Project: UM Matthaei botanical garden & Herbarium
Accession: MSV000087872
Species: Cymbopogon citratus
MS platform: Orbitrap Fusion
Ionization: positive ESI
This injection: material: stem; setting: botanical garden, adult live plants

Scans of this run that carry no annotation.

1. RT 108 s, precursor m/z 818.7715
# below 5%
491.456
# 5-20%
174.938 190.912 206.887 258.925 410.848 446.889 462.861 478.838 615.204 801.585
# above 20% of base peak
122.925 242.926 258.899 274.873 326.886 378.901 394.873

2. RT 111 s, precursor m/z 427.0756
# below 5%
186.880
# 5-20%
170.997 182.997 189.007 197.167 201.007 219.017 237.028 243.017 265.024 273.028 351.059
# above 20% of base peak
261.028 279.039 291.039 321.049 427.075

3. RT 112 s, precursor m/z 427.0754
# 5-20%
158.997 170.997 177.008 189.008 201.008 219.017 231.017 263.189 265.024 267.910 291.039 337.240 337.277
# above 20% of base peak
243.018 261.028 279.038 321.048 427.077

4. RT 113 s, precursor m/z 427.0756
# 5-20%
64.084 65.013 66.893 98.976 170.996 189.006 201.008 219.017 243.018 265.024 267.764 273.028 291.038 351.060 427.076
# above 20% of base peak
261.028 279.038 321.048

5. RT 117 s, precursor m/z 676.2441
# 5-20%
123.083 137.060 139.039 216.048 261.973 265.071 272.778 337.289 337.322 337.357 401.088 445.134
# above 20% of base peak
121.029 283.081

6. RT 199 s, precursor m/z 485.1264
# below 5%
52.924 68.887 121.066 200.811 224.756 293.240 305.853 358.812
# 5-20%
337.260 427.774
# above 20% of base peak
317.084 485.123

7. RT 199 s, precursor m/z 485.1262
# 5-20%
201.772 224.160 300.771 329.063 337.349 427.851
# above 20% of base peak
317.084 485.123

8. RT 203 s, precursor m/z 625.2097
# 5-20%
78.065 116.858 173.044 203.052 205.047 246.270 266.076 267.084 272.753 274.076 337.329 337.386 415.138 547.823 620.453
# above 20% of base peak
625.210

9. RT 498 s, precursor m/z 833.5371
# below 5%
109.102 184.073 439.836 478.569 540.051 573.488 746.884
# 5-20%
335.220 553.297
# above 20% of base peak
521.308 833.537

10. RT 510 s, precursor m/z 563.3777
# below 5%
57.959 131.107 170.847 288.028
# 5-20%
193.120 283.151 329.193 330.224
# above 20% of base peak
177.088 207.098 223.129 253.141

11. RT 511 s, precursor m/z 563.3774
# 5-20%
63.933 65.011 181.111 194.915 229.076 250.931 283.151 329.196 369.224 423.838 437.797 467.813
# above 20% of base peak
177.088 207.099 223.130 253.140
